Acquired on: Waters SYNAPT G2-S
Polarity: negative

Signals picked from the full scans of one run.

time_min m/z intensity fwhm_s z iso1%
7.89 397.223 2.2e4 16 1 23
7.95 417.191 2.0e4 13 - -
8.03 288.619 6.7e3 40 2 31
8.36 449.254 1.0e5 16 - -
9.10 299.259 6.7e3 15 1 23
9.22 339.200 7.4e3 44 1 23
9.58 116.929 2.5e4 161 - -
9.97 100.934 7.4e3 177 - -
10.11 355.158 4.1e4 12 1 29
10.30 265.148 2.5e4 28 1 15
10.30 144.924 5.9e3 108 - -
10.38 297.153 4.4e3 48 1 24
10.71 383.189 9.1e3 13 - -
12.86 311.169 1.5e4 53 1 19
12.92 134.895 4.3e3 161 - -
12.92 309.174 3.2e3 28 1 20
13.25 332.922 7.2e3 20 1 9
13.25 620.844 6.5e3 17 1 14
13.25 552.857 6.1e3 17 1 9
13.25 772.793 4.7e3 17 1 20
13.25 264.934 4.5e3 48 - -
13.25 484.870 4.5e3 37 1 12
13.25 704.805 4.2e3 17 - -
13.25 636.818 3.8e3 17 - -
13.25 416.882 3.2e3 20 1 9
13.33 248.960 2.8e4 25 1 5
13.33 316.948 2.2e4 17 1 5
13.33 112.986 2.1e4 24 1 4
13.33 384.935 1.3e4 17 1 6
13.33 452.922 9.5e3 17 1 9
13.33 468.896 9.1e3 17 1 9
13.33 180.973 7.8e3 29 1 5
13.33 536.884 7.6e3 17 1 12
13.33 400.909 7.5e3 20 - -
13.33 604.871 6.6e3 17 - -
13.33 520.910 6.2e3 12 - -
13.33 688.832 5.8e3 17 - -
13.33 840.780 5.3e3 17 1 26
13.33 756.819 5.3e3 17 1 18
13.33 672.858 5.1e3 17 - -
13.33 824.805 4.9e3 17 - -
13.33 588.898 4.0e3 12 - -
13.33 740.845 3.9e3 12 1 13
13.33 808.834 3.2e3 12 - -
13.45 130.966 5.7e3 28 - -
13.53 116.929 3.1e4 17 - -
13.80 145.931 1.4e4 44 - -
13.80 235.926 6.9e3 41 - -
13.80 352.853 5.3e3 28 1 12
13.80 101.941 4.6e3 33 - -
13.80 195.913 3.9e3 52 - -
13.80 420.841 3.5e3 33 - -
13.80 151.923 3.3e3 56 - -
